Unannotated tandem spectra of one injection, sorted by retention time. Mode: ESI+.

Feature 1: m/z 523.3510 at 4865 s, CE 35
MZ | 183.9717 | 185.0886 | 186.0835 | 187.1198 | 502.4660 | 503.5605 | 504.4855 | 505.4961
Int. | 100 | 48 | 52 | 6 | 5 | 10 | 87 | 50

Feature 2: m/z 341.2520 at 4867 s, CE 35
MZ | 121.0374 | 135.1238 | 149.0567 | 247.2740 | 305.3125 | 323.3051
Int. | 4 | 5 | 2 | 4 | 3 | 100

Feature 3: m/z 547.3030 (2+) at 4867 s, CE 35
MZ | 399.4902 | 417.2991 | 471.3422 | 500.3733 | 502.5352 | 514.7296 | 520.4023 | 528.4727 | 529.3367 | 538.2485 | 572.4854 | 573.3569 | 574.3326 | 591.3171 | 989.3752 | 990.3205
Int. | 5 | 5 | 2 | 4 | 42 | 2 | 40 | 2 | 7 | 15 | 11 | 6 | 100 | 7 | 16 | 3

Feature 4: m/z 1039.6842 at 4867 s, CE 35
MZ | 502.5618 | 503.5177 | 504.5732 | 520.3062 | 521.2859 | 522.3550 | 534.4653 | 535.3799 | 703.6433 | 704.4669 | 705.4932 | 981.6433 | 1023.6166
Int. | 39 | 40 | 13 | 81 | 100 | 12 | 5 | 5 | 16 | 25 | 4 | 5 | 3

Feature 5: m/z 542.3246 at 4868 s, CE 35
MZ | 283.2977 | 483.3201
Int. | 3 | 100

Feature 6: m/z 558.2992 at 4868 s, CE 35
MZ | 499.2866 | 520.0408
Int. | 100 | 2

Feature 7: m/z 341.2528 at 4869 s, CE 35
MZ | 120.9579 | 135.0938 | 147.0193 | 149.0326 | 161.0640 | 247.2438 | 305.3416 | 323.2405
Int. | 3 | 3 | 2 | 2 | 3 | 5 | 2 | 100

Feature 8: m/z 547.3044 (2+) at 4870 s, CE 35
MZ | 399.1504 | 471.3393 | 502.4168 | 520.4589 | 529.5751 | 537.8121 | 538.4301 | 572.3231 | 573.6064 | 574.4016 | 591.3256 | 989.4374 | 990.3389
Int. | 3 | 4 | 45 | 36 | 6 | 11 | 6 | 10 | 9 | 100 | 7 | 4 | 4

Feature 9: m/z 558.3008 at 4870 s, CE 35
MZ | 499.3068 | 529.1229 | 539.5338 | 540.4944 | 548.4982
Int. | 100 | 2 | 3 | 3 | 3

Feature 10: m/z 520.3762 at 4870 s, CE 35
MZ | 183.9786 | 502.4247
Int. | 100 | 62

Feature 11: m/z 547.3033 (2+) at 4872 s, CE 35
MZ | 369.6700 | 378.7059 | 399.3347 | 472.0988 | 475.9814 | 487.2327 | 501.7287 | 502.5009 | 520.4112 | 521.4894 | 528.4757 | 537.5378 | 538.4887 | 572.3939 | 573.7056 | 574.3323 | 591.2593 | 989.4624 | 990.4939
Int. | 3 | 3 | 5 | 2 | 8 | 2 | 3 | 50 | 44 | 5 | 5 | 9 | 9 | 13 | 27 | 100 | 5 | 17 | 3

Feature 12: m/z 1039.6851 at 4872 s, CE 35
MZ | 502.4971 | 503.5209 | 520.3862 | 521.3290 | 522.3145 | 535.8210 | 703.7345 | 704.7217 | 1023.4475
Int. | 33 | 33 | 79 | 100 | 22 | 3 | 4 | 18 | 4

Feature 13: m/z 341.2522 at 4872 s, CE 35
MZ | 172.0104 | 174.1070 | 186.0983 | 191.0068 | 200.1026 | 217.1477 | 228.1671 | 242.1793 | 256.3072 | 266.2182 | 280.2833 | 284.1971 | 298.2840 | 300.2823 | 301.2433 | 307.3551 | 308.3089 | 324.3423 | 325.2715 | 326.2243
Int. | 4 | 7 | 8 | 4 | 57 | 25 | 6 | 42 | 4 | 11 | 2 | 83 | 8 | 3 | 40 | 6 | 8 | 41 | 100 | 74

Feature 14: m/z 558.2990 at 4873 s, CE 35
MZ | 499.3101 | 539.5778 | 540.4334 | 549.3060
Int. | 100 | 5 | 2 | 3

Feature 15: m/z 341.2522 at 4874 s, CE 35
MZ | 109.0112 | 132.0968 | 135.1330 | 144.9459 | 172.1037 | 174.0999 | 175.9373 | 186.1068 | 191.0392 | 200.0883 | 217.0974 | 228.1587 | 242.2314 | 266.2610 | 284.2001 | 298.3088 | 301.2781 | 307.3049 | 308.3807 | 315.3927 | 324.3725 | 325.3236 | 326.3601
Int. | 2 | 5 | 2 | 2 | 2 | 6 | 2 | 10 | 4 | 60 | 28 | 4 | 45 | 10 | 87 | 8 | 46 | 5 | 8 | 2 | 44 | 100 | 79

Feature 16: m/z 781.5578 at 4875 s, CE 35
MZ | 247.0549 | 353.2521 | 386.6792 | 405.0237 | 412.2828 | 424.9512 | 429.4230 | 503.4098 | 521.4073 | 526.3047 | 535.1295 | 555.0070 | 571.5934 | 578.7108 | 579.9782 | 587.2708 | 639.3774 | 649.6296 | 651.2984 | 688.0348 | 697.7454 | 699.9765 | 701.6210 | 708.5733 | 717.5989 | 719.3375 | 725.7584 | 760.5295 | 763.5153 | 764.4208
Int. | 15 | 21 | 17 | 24 | 28 | 24 | 15 | 30 | 54 | 15 | 17 | 24 | 28 | 21 | 26 | 39 | 57 | 26 | 45 | 21 | 62 | 36 | 30 | 32 | 17 | 22 | 24 | 69 | 100 | 59

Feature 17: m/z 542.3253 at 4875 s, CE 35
MZ | 483.3563 | 523.4953
Int. | 100 | 2

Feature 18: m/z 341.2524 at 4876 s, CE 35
MZ | 109.1187 | 132.0118 | 134.9340 | 172.0631 | 174.0748 | 186.0770 | 191.1018 | 200.0956 | 217.1188 | 228.1727 | 242.2330 | 247.2706 | 266.2423 | 284.2025 | 298.3170 | 301.2064 | 307.3717 | 308.2512 | 315.3227 | 324.3208 | 325.2921 | 326.2693
Int. | 2 | 4 | 2 | 3 | 5 | 8 | 3 | 52 | 25 | 5 | 37 | 2 | 4 | 82 | 8 | 37 | 7 | 7 | 3 | 36 | 100 | 73

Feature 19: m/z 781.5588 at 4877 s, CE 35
MZ | 271.1129 | 317.1956 | 425.2417 | 468.2940 | 494.2930 | 522.5925 | 545.5020 | 549.4502 | 575.1581 | 576.1797 | 577.3929 | 587.2952 | 588.1806 | 619.1821 | 635.4116 | 693.4798 | 707.0112 | 709.9924 | 719.3815 | 721.1635 | 737.4630 | 748.5936 | 749.8185 | 762.8084 | 763.5657
Int. | 10 | 12 | 19 | 12 | 17 | 16 | 11 | 12 | 10 | 9 | 13 | 33 | 9 | 12 | 9 | 12 | 8 | 7 | 24 | 8 | 17 | 18 | 23 | 61 | 100

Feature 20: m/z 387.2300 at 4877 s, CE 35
MZ | 117.0196 | 135.0312 | 157.0427 | 182.0316 | 215.0945 | 258.1359 | 328.2314 | 341.2915 | 369.2588 | 370.2927
Int. | 2 | 3 | 9 | 27 | 10 | 8 | 3 | 2 | 13 | 100

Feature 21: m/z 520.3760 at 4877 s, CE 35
MZ | 183.9945 | 502.4205
Int. | 100 | 64

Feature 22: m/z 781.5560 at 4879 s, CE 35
MZ | 291.2358 | 342.3575 | 407.3074 | 425.3531 | 443.3547 | 483.9719 | 493.8247 | 519.4933 | 525.4318 | 543.3436 | 573.1458 | 578.6712 | 585.2674 | 587.0904 | 599.2838 | 606.9152 | 620.5128 | 649.9260 | 665.5927 | 680.6171 | 688.2153 | 692.7587 | 693.4992 | 694.5173 | 727.8360 | 730.3174 | 739.1130 | 740.1894 | 745.3726 | 747.4828 | 758.4865 | 762.5792 | 763.7692
Int. | 11 | 12 | 9 | 12 | 12 | 11 | 23 | 16 | 14 | 11 | 17 | 50 | 23 | 100 | 14 | 15 | 12 | 14 | 21 | 34 | 24 | 10 | 18 | 30 | 9 | 10 | 13 | 12 | 14 | 18 | 28 | 79 | 73

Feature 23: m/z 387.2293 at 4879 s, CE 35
MZ | 116.9759 | 131.1328 | 134.9490 | 156.9352 | 182.0737 | 215.0382 | 258.2248 | 368.4152 | 370.2610
Int. | 2 | 2 | 3 | 13 | 31 | 11 | 7 | 4 | 100

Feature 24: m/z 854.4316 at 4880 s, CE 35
MZ | 547.3102 | 622.5316 | 675.7831 | 693.5960 | 707.5103 | 716.3314 | 725.3857 | 779.5711 | 788.9406 | 804.4789 | 835.9581 | 836.5993
Int. | 12 | 3 | 3 | 28 | 10 | 2 | 22 | 6 | 3 | 3 | 13 | 100

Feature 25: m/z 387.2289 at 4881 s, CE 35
MZ | 117.0258 | 130.9974 | 134.9584 | 155.0312 | 156.9996 | 182.0280 | 215.0479 | 258.2524 | 328.2675 | 369.2149 | 370.2436
Int. | 2 | 3 | 2 | 2 | 13 | 26 | 11 | 8 | 5 | 12 | 100

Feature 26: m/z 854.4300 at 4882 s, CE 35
MZ | 547.5167 | 693.4567 | 707.6622 | 725.4498 | 779.5246 | 822.5947 | 835.7233 | 836.5327
Int. | 10 | 21 | 11 | 26 | 13 | 8 | 11 | 100

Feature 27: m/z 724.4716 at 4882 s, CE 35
MZ | 277.2083 | 481.4682 | 482.1392 | 483.2608 | 498.4794 | 706.2951
Int. | 2 | 4 | 3 | 3 | 100 | 4

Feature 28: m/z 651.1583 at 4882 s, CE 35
MZ | 271.0804 | 433.0530 | 519.1196 | 565.1730 | 632.5380 | 633.4904
Int. | 100 | 4 | 67 | 8 | 5 | 6

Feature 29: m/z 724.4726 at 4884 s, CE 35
MZ | 479.3835 | 481.3242 | 482.3501 | 483.4090 | 498.4697 | 706.5576
Int. | 2 | 9 | 3 | 3 | 100 | 3

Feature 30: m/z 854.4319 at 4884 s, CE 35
MZ | 529.3924 | 547.4418 | 675.6415 | 693.5407 | 707.4178 | 708.2980 | 725.3544 | 779.4790 | 836.4226
Int. | 2 | 14 | 4 | 28 | 15 | 3 | 23 | 9 | 100

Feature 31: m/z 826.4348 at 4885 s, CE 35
MZ | 568.6728 | 630.4850 | 733.4723 | 790.5607 | 808.4689
Int. | 2 | 4 | 3 | 6 | 100

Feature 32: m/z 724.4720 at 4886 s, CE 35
MZ | 481.3559 | 482.2601 | 498.3909 | 705.4940 | 706.4722
Int. | 7 | 4 | 100 | 3 | 5

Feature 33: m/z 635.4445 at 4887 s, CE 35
MZ | 409.3757 | 584.8838 | 585.4979 | 603.3598 | 617.3370
Int. | 8 | 3 | 18 | 6 | 100

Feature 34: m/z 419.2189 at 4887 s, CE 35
MZ | 124.0778 | 128.9380 | 129.9123 | 190.0583 | 193.1394 | 203.1319 | 206.1552 | 207.9746 | 209.1020 | 210.1309 | 231.1465 | 234.1454 | 245.0916 | 249.2338 | 251.1060 | 273.1846 | 274.1999 | 290.2604 | 291.2003 | 293.1259 | 308.3133 | 338.3611 | 340.3614 | 354.2950 | 356.3406 | 357.2070 | 373.2629 | 374.2753 | 375.3791 | 383.3813 | 384.3435 | 391.3202 | 400.3618 | 401.2816 | 402.3141 | 409.8958
Int. | 6 | 4 | 4 | 13 | 7 | 7 | 5 | 11 | 7 | 6 | 7 | 9 | 9 | 5 | 6 | 100 | 8 | 32 | 4 | 6 | 10 | 4 | 8 | 7 | 14 | 6 | 18 | 26 | 11 | 12 | 20 | 17 | 5 | 94 | 34 | 7

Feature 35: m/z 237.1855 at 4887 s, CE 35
MZ | 80.9548 | 121.0733 | 124.9967 | 137.1167 | 139.0625 | 161.1029 | 163.1450 | 175.1264 | 177.1746 | 178.9365 | 181.0644 | 191.0996 | 192.0071 | 195.0660 | 195.9317 | 201.1210 | 207.1188 | 209.1209 | 216.2343 | 219.1493 | 222.1412 | 224.9637
Int. | 3 | 4 | 3 | 3 | 4 | 5 | 3 | 4 | 5 | 10 | 3 | 6 | 6 | 8 | 8 | 15 | 9 | 23 | 3 | 100 | 7 | 2

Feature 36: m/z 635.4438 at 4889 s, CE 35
MZ | 409.4219 | 585.3927 | 603.3326 | 617.3943
Int. | 7 | 20 | 4 | 100

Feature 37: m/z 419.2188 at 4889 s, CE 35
MZ | 123.9249 | 160.9191 | 162.0802 | 180.1187 | 189.9773 | 193.1946 | 203.1107 | 205.1514 | 207.1839 | 207.9977 | 209.1225 | 210.0752 | 225.0788 | 231.1130 | 234.0244 | 245.2496 | 249.1443 | 251.2446 | 272.1646 | 273.1599 | 274.2380 | 275.1216 | 290.1166 | 308.2514 | 328.2394 | 340.3889 | 356.2750 | 357.3395 | 373.2315 | 374.3150 | 375.3687 | 383.3576 | 384.3379 | 391.4045 | 401.2298 | 402.2705
Int. | 7 | 3 | 4 | 5 | 10 | 4 | 10 | 4 | 5 | 6 | 4 | 4 | 6 | 4 | 10 | 7 | 6 | 3 | 13 | 100 | 8 | 3 | 25 | 15 | 4 | 4 | 16 | 5 | 14 | 30 | 5 | 8 | 22 | 13 | 83 | 24

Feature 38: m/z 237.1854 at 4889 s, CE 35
MZ | 109.0392 | 162.8870 | 168.9860 | 177.1397 | 179.0573 | 181.0044 | 191.1000 | 192.0754 | 196.0196 | 201.1819 | 206.9717 | 209.0772 | 219.1467 | 221.9666
Int. | 2 | 2 | 2 | 9 | 16 | 5 | 10 | 6 | 3 | 3 | 12 | 14 | 100 | 4

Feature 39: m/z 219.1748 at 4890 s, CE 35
MZ | 80.9261 | 94.9668 | 104.9771 | 107.0187 | 109.0251 | 112.9822 | 119.0181 | 121.0752 | 123.0234 | 131.0921 | 133.0829 | 135.0814 | 139.0143 | 145.0180 | 147.0439 | 149.0712 | 159.0691 | 161.0752 | 163.1137 | 173.0529 | 175.1245 | 177.1214 | 191.1468 | 201.0931 | 203.2111
Int. | 3 | 13 | 6 | 5 | 8 | 5 | 10 | 6 | 4 | 3 | 7 | 9 | 2 | 43 | 13 | 5 | 38 | 18 | 12 | 3 | 35 | 26 | 84 | 100 | 10

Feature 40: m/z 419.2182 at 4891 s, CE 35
MZ | 123.9606 | 137.9604 | 162.0823 | 189.0698 | 190.0718 | 193.1741 | 203.1465 | 205.1160 | 208.0955 | 209.1315 | 210.1545 | 217.8081 | 225.1301 | 231.2362 | 234.1154 | 236.1496 | 245.2387 | 249.1651 | 273.2236 | 274.2076 | 290.1838 | 291.1986 | 292.1458 | 308.2409 | 328.2820 | 340.3166 | 356.3900 | 357.2665 | 373.2805 | 374.2199 | 375.3660 | 383.3612 | 384.2249 | 391.3912 | 401.2396 | 402.3351
Int. | 6 | 4 | 6 | 4 | 13 | 6 | 8 | 6 | 12 | 4 | 6 | 5 | 11 | 6 | 6 | 5 | 8 | 8 | 100 | 11 | 27 | 5 | 5 | 15 | 5 | 10 | 15 | 4 | 23 | 29 | 11 | 7 | 31 | 18 | 87 | 34

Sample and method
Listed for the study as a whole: Petroselinum crispum, blank sample
MS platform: LTQ-FT (Thermo Fisher Scientific)
Sample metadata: treatment: cultivation shelf grown; tissue: root; organism: Petroselinum crispum
Dataset: LC-MS analysis of parsley
Repository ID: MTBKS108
